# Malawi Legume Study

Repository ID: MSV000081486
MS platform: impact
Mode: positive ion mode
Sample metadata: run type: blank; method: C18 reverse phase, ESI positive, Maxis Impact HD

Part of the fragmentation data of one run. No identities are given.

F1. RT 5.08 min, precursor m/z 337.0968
-----
80.940 = 55
123.112 = 67
163.006 = 45
213.115 = 60
219.052 = 50
253.936 = 45
294.013 = 100
296.948 = 52
303.311 = 57
312.114 = 55
314.203 = 57
314.990 = 69
322.005 = 48
323.033 = 48
324.037 = 55
331.210 = 71
335.120 = 45
335.197 = 62
-----

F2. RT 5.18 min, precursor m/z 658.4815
-----
115.076 = 11
117.075 = 14
117.093 = 100
144.089 = 9
175.133 = 41
176.138 = 10
233.175 = 11
291.214 = 8
297.243 = 8
300.916 = 8
309.228 = 8
328.952 = 13
347.017 = 9
370.168 = 8
530.147 = 8
546.893 = 11
557.659 = 9
561.788 = 8
-----

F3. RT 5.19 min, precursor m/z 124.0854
-----
83.059 = 5
109.074 = 4
124.088 = 100
-----

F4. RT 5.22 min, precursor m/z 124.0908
-----
83.065 = 100
-----

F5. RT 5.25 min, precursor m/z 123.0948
-----
81.003 = 91
105.074 = 49
110.022 = 58
123.091 = 100
-----

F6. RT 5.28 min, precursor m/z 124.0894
-----
81.069 = 5
84.042 = 6
124.088 = 100
-----

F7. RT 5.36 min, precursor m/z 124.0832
-----
83.062 = 100
-----

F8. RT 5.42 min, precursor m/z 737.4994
-----
124.999 = 11
184.049 = 6
184.071 = 10
200.979 = 6
212.121 = 6
362.891 = 6
449.796 = 7
541.125 = 6
586.865 = 6
599.013 = 7
611.741 = 7
621.039 = 6
656.982 = 7
667.059 = 7
716.513 = 9
734.020 = 7
734.517 = 8
737.504 = 100
-----

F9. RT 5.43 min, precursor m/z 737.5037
-----
86.090 = 4
145.034 = 6
184.075 = 11
375.976 = 5
388.949 = 6
427.176 = 6
481.364 = 7
485.166 = 5
489.030 = 5
492.037 = 4
627.001 = 5
667.868 = 5
672.992 = 5
693.018 = 5
698.992 = 4
734.577 = 6
735.589 = 9
737.501 = 100
-----

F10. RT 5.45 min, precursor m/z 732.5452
-----
100.071 = 34
117.089 = 24
125.001 = 24
140.976 = 27
149.037 = 25
169.026 = 38
184.075 = 27
233.178 = 60
271.153 = 24
340.116 = 27
349.272 = 28
395.061 = 24
532.990 = 24
564.704 = 37
577.256 = 27
603.306 = 31
607.350 = 23
732.553 = 100
-----

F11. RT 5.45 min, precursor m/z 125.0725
-----
84.045 = 47
84.960 = 100
-----

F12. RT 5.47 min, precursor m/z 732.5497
-----
117.088 = 26
169.010 = 17
175.134 = 65
184.072 = 42
185.071 = 17
291.218 = 16
353.018 = 20
427.829 = 17
482.074 = 42
500.996 = 17
502.763 = 19
556.149 = 17
661.747 = 20
695.554 = 25
715.520 = 52
716.507 = 17
729.351 = 23
732.551 = 100
-----

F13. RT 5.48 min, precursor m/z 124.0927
-----
79.055 = 26
84.046 = 100
-----

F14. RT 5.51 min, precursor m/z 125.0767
-----
84.958 = 41
107.056 = 19
108.041 = 28
125.077 = 100
-----

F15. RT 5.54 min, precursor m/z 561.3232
-----
125.031 = 7
135.114 = 7
203.125 = 14
303.006 = 11
362.212 = 7
373.932 = 8
375.975 = 12
399.238 = 11
404.084 = 9
414.829 = 12
457.272 = 15
464.234 = 8
475.158 = 7
489.221 = 9
505.040 = 7
515.313 = 9
532.211 = 11
561.327 = 100
-----

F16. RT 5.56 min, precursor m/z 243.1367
-----
123.083 = 8
139.053 = 7
145.998 = 15
149.100 = 8
162.099 = 5
168.985 = 6
189.058 = 6
210.121 = 9
215.122 = 7
217.868 = 8
220.064 = 9
243.137 = 100
-----

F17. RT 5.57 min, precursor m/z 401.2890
-----
85.096 = 10
95.084 = 8
206.947 = 7
277.116 = 7
278.982 = 10
281.047 = 6
287.046 = 9
297.878 = 10
299.137 = 8
316.896 = 7
316.957 = 8
343.178 = 7
354.811 = 9
355.027 = 7
379.127 = 12
383.126 = 10
399.389 = 13
401.289 = 100
-----

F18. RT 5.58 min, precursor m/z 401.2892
-----
139.142 = 5
149.061 = 6
150.141 = 6
181.085 = 4
215.900 = 6
249.950 = 4
250.908 = 4
271.106 = 4
303.011 = 4
326.106 = 4
333.260 = 4
339.235 = 6
362.133 = 4
364.309 = 6
392.776 = 5
399.159 = 7
399.307 = 13
401.293 = 100
-----

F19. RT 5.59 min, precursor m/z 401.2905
-----
75.029 = 7
104.037 = 7
133.047 = 4
147.118 = 4
151.983 = 5
195.029 = 5
227.014 = 4
246.920 = 5
302.008 = 5
337.204 = 4
358.003 = 4
364.991 = 5
369.974 = 5
371.288 = 5
373.238 = 7
382.016 = 5
399.308 = 14
401.291 = 100
-----

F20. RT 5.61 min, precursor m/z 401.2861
-----
153.077 = 7
166.009 = 7
176.027 = 8
179.021 = 7
183.080 = 6
203.030 = 7
208.112 = 6
249.950 = 6
264.281 = 7
273.093 = 7
308.310 = 11
315.068 = 11
357.142 = 7
377.096 = 7
393.172 = 6
399.252 = 10
399.311 = 10
401.288 = 100
-----

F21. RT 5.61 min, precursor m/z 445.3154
-----
111.082 = 8
116.072 = 9
171.971 = 6
232.926 = 10
274.893 = 6
285.201 = 7
299.975 = 7
305.103 = 8
317.959 = 9
337.276 = 7
361.203 = 7
368.251 = 13
379.239 = 7
382.264 = 6
384.896 = 9
427.233 = 7
443.338 = 8
445.315 = 100
-----

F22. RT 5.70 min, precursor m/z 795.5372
-----
147.063 = 2
233.143 = 3
389.251 = 3
460.852 = 2
518.338 = 4
521.173 = 3
533.647 = 4
642.090 = 3
657.729 = 3
658.448 = 3
671.496 = 3
676.063 = 3
718.082 = 3
748.632 = 3
779.196 = 4
789.558 = 2
792.565 = 3
795.545 = 100
-----

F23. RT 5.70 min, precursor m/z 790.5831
-----
131.066 = 20
168.030 = 31
175.137 = 29
184.074 = 100
204.084 = 24
350.096 = 21
352.989 = 29
382.860 = 22
538.517 = 21
572.418 = 23
607.833 = 20
628.229 = 22
702.605 = 20
726.959 = 22
727.028 = 20
734.259 = 22
774.723 = 22
790.588 = 30
-----

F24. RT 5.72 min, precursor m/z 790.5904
-----
126.040 = 47
168.031 = 65
169.031 = 45
175.133 = 95
191.075 = 56
233.174 = 45
237.985 = 56
291.228 = 47
426.158 = 49
466.852 = 51
467.929 = 45
490.182 = 55
501.203 = 56
503.865 = 47
531.042 = 49
541.140 = 51
649.841 = 49
790.594 = 100
-----

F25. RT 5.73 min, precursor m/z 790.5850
-----
117.095 = 30
168.044 = 24
175.129 = 31
184.075 = 31
231.003 = 21
293.227 = 26
349.259 = 30
361.097 = 30
531.264 = 23
541.123 = 22
644.018 = 24
663.970 = 26
703.422 = 27
714.375 = 32
778.001 = 21
786.585 = 23
787.684 = 30
790.586 = 100
-----

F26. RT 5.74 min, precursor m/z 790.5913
-----
75.004 = 12
117.095 = 35
129.109 = 13
132.962 = 13
168.043 = 19
169.032 = 11
184.074 = 100
204.091 = 19
257.092 = 11
292.973 = 15
304.048 = 13
337.101 = 11
413.237 = 12
465.232 = 12
489.309 = 11
497.516 = 13
558.348 = 13
787.657 = 12
-----

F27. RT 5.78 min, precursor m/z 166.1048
-----
84.959 = 7
91.005 = 9
117.069 = 5
120.983 = 5
123.042 = 6
124.087 = 100
125.068 = 9
125.094 = 8
125.988 = 15
143.009 = 7
143.998 = 17
150.073 = 7
-----

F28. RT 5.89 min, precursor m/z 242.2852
-----
95.049 = 9
111.118 = 6
116.004 = 10
131.087 = 8
140.032 = 7
143.998 = 5
163.091 = 6
171.031 = 12
196.112 = 7
203.110 = 12
211.060 = 6
213.982 = 11
214.959 = 6
217.846 = 11
225.067 = 7
238.037 = 7
242.288 = 100
-----

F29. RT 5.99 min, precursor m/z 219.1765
-----
86.990 = 6
111.083 = 8
120.088 = 4
149.094 = 7
154.940 = 6
163.112 = 11
172.982 = 9
173.096 = 5
177.091 = 8
189.132 = 8
190.120 = 8
190.989 = 5
201.139 = 6
203.165 = 5
210.085 = 6
212.985 = 6
219.177 = 100
-----

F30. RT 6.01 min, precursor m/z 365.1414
-----
115.076 = 8
154.098 = 6
158.026 = 9
158.968 = 8
170.184 = 8
208.960 = 6
210.107 = 8
262.957 = 6
281.937 = 10
287.053 = 12
292.101 = 5
301.151 = 8
302.891 = 5
307.159 = 5
308.174 = 6
333.654 = 7
363.163 = 8
365.137 = 100
-----

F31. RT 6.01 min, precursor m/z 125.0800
-----
83.955 = 42
84.959 = 100
102.037 = 49
107.064 = 36
-----

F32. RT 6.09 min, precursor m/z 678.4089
-----
154.930 = 31
162.137 = 35
175.104 = 32
184.079 = 72
226.115 = 27
284.883 = 28
322.100 = 29
351.155 = 44
503.227 = 33
536.495 = 28
537.531 = 28
538.524 = 31
539.525 = 97
563.135 = 37
591.872 = 36
606.072 = 35
621.029 = 28
678.411 = 100
-----

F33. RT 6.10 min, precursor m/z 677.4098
-----
136.998 = 7
184.074 = 15
234.235 = 7
249.052 = 7
337.099 = 7
345.935 = 6
373.185 = 7
487.485 = 6
536.305 = 7
538.518 = 11
573.377 = 6
575.109 = 7
591.822 = 6
626.117 = 6
631.410 = 14
641.292 = 6
661.230 = 7
677.412 = 100
-----

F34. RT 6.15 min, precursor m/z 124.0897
-----
83.062 = 3
92.971 = 3
121.026 = 3
124.087 = 100
-----

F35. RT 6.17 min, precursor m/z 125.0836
-----
83.063 = 48
84.044 = 55
84.959 = 100
85.040 = 29
102.970 = 50
120.082 = 38
123.094 = 30
-----

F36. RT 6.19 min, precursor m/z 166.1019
-----
84.055 = 4
84.961 = 22
120.982 = 8
124.087 = 65
125.076 = 14
139.112 = 5
143.998 = 9
147.093 = 5
163.009 = 5
166.099 = 100
-----

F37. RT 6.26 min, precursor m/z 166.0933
-----
82.027 = 12
83.061 = 11
84.958 = 75
120.979 = 8
123.084 = 9
124.088 = 100
125.073 = 39
138.985 = 8
143.974 = 14
143.996 = 23
148.087 = 28
149.040 = 10
162.002 = 29
-----

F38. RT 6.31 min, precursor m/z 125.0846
-----
83.060 = 13
84.962 = 22
112.944 = 12
125.082 = 100
-----

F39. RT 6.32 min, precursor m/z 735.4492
-----
125.009 = 7
140.990 = 8
177.066 = 9
184.076 = 49
185.073 = 11
225.116 = 7
251.131 = 9
443.124 = 7
554.782 = 6
589.844 = 7
602.805 = 6
639.183 = 7
651.024 = 6
689.451 = 8
716.548 = 7
732.495 = 7
732.622 = 18
735.451 = 100
-----

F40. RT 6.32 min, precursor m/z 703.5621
-----
90.977 = 5
139.093 = 5
184.075 = 100
185.077 = 10
276.972 = 4
314.967 = 7
420.204 = 4
525.188 = 6
560.518 = 7
566.538 = 5
644.005 = 8
650.401 = 5
659.524 = 7
663.038 = 5
701.371 = 7
701.509 = 5
-----

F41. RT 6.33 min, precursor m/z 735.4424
-----
102.058 = 7
125.003 = 9
181.083 = 6
184.073 = 43
285.125 = 7
352.916 = 7
378.864 = 6
405.215 = 6
407.173 = 6
424.154 = 6
512.298 = 6
582.899 = 6
591.537 = 6
609.999 = 6
679.054 = 7
689.448 = 13
732.541 = 11
735.447 = 100
-----

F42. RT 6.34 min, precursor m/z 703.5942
-----
80.947 = 6
80.978 = 9
184.075 = 100
187.074 = 8
236.098 = 7
268.972 = 8
307.000 = 6
340.314 = 7
381.167 = 6
397.188 = 6
496.226 = 6
561.521 = 8
564.497 = 6
638.850 = 6
643.945 = 8
658.507 = 7
701.518 = 6
703.589 = 26
-----

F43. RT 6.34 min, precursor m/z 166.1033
-----
120.973 = 5
123.092 = 10
124.088 = 100
125.074 = 17
125.093 = 12
125.986 = 5
126.010 = 6
143.993 = 7
148.075 = 9
149.055 = 8
162.006 = 23
-----

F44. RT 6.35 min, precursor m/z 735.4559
-----
87.043 = 10
184.074 = 100
185.081 = 22
221.011 = 10
223.032 = 10
241.110 = 9
252.050 = 12
314.007 = 9
430.749 = 11
629.939 = 10
684.157 = 9
687.979 = 9
689.442 = 13
718.049 = 11
731.595 = 10
732.531 = 17
732.594 = 13
733.633 = 10
-----

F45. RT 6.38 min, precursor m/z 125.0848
-----
86.058 = 90
102.972 = 100
107.062 = 81
-----

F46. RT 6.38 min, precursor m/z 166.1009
-----
84.959 = 7
102.967 = 5
120.982 = 8
124.065 = 6
124.087 = 100
124.973 = 4
125.074 = 6
125.990 = 6
143.974 = 4
149.060 = 4
151.007 = 7
162.005 = 6
166.100 = 67
-----

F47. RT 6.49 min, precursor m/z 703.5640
-----
125.000 = 13
175.036 = 4
184.073 = 100
185.079 = 14
264.270 = 4
378.923 = 5
381.244 = 4
383.113 = 5
439.934 = 5
552.916 = 4
568.026 = 5
572.566 = 6
642.232 = 4
657.741 = 5
701.539 = 8
703.570 = 32
-----

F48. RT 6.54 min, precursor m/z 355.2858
-----
96.013 = 7
117.077 = 5
164.925 = 5
193.087 = 5
195.175 = 5
249.139 = 5
265.143 = 6
271.162 = 7
289.932 = 5
303.202 = 5
310.130 = 4
315.287 = 5
331.193 = 5
331.307 = 8
332.316 = 6
344.084 = 5
353.206 = 4
355.281 = 100
-----

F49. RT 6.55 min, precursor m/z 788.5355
-----
87.046 = 21
111.115 = 7
145.056 = 9
163.172 = 10
167.044 = 7
168.038 = 26
169.028 = 7
184.074 = 100
203.127 = 13
259.037 = 8
369.238 = 7
381.008 = 8
384.828 = 8
605.519 = 8
643.467 = 7
747.487 = 13
748.496 = 8
788.546 = 62
-----

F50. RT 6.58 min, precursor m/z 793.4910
-----
105.012 = 7
184.076 = 52
185.082 = 12
204.088 = 12
206.132 = 8
246.162 = 7
365.958 = 8
511.232 = 7
528.193 = 7
641.276 = 10
670.467 = 8
747.477 = 11
750.354 = 9
761.354 = 7
789.526 = 8
790.539 = 19
790.698 = 12
793.489 = 100
-----

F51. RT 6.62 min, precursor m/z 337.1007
-----
169.037 = 46
203.047 = 63
209.122 = 65
255.117 = 46
256.124 = 100
279.915 = 42
291.199 = 65
335.216 = 65
335.256 = 37
-----

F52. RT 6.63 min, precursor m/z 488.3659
-----
95.090 = 18
132.988 = 14
216.931 = 10
223.099 = 12
233.950 = 12
245.230 = 17
257.098 = 14
275.257 = 17
295.917 = 12
313.279 = 36
314.278 = 32
319.021 = 12
340.129 = 14
371.162 = 13
421.209 = 20
442.854 = 12
478.227 = 11
488.367 = 100
-----

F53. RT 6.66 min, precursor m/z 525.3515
-----
88.040 = 10
106.051 = 19
109.026 = 7
117.090 = 13
177.118 = 8
184.078 = 16
186.126 = 13
197.047 = 8
260.050 = 18
291.216 = 8
300.923 = 7
341.305 = 34
342.309 = 24
508.299 = 11
509.295 = 16
509.412 = 11
510.419 = 10
525.356 = 100
-----

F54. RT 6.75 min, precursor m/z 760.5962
-----
184.075 = 100
185.080 = 11
315.269 = 4
726.230 = 5
758.567 = 7
-----

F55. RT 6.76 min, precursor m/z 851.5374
-----
87.044 = 6
98.979 = 8
184.082 = 7
203.131 = 9
204.089 = 8
205.098 = 6
216.919 = 6
253.273 = 8
385.271 = 7
449.176 = 7
781.926 = 7
812.936 = 7
847.590 = 24
848.502 = 7
848.605 = 10
849.407 = 9
849.650 = 9
851.539 = 100
-----

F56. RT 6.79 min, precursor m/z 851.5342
-----
126.061 = 6
138.057 = 5
168.071 = 5
178.019 = 5
277.145 = 5
282.294 = 5
335.268 = 5
357.248 = 5
566.834 = 5
718.961 = 6
805.532 = 18
806.530 = 7
807.552 = 7
821.438 = 5
847.578 = 12
848.608 = 5
848.670 = 5
851.536 = 100
-----

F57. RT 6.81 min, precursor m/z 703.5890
-----
86.097 = 5
125.000 = 6
184.075 = 100
185.080 = 13
219.125 = 5
314.328 = 5
316.783 = 4
337.126 = 5
342.989 = 5
563.501 = 4
566.566 = 5
-----

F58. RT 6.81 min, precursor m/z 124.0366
-----
83.059 = 100
88.022 = 52
99.948 = 35
-----

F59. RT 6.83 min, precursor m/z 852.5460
-----
88.049 = 20
312.022 = 19
408.889 = 19
465.235 = 23
468.350 = 23
507.957 = 23
540.267 = 23
579.119 = 21
579.293 = 19
633.456 = 22
644.640 = 20
674.899 = 19
685.638 = 19
805.535 = 24
811.815 = 29
815.611 = 24
849.554 = 23
852.543 = 100
-----

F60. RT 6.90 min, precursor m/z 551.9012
-----
81.029 = 23
117.088 = 100
131.088 = 20
186.126 = 89
190.068 = 24
232.990 = 29
235.094 = 31
244.161 = 34
301.704 = 22
345.225 = 21
449.808 = 27
477.012 = 23
487.715 = 23
533.863 = 32
540.403 = 28
549.297 = 40
549.324 = 46
549.432 = 26
-----
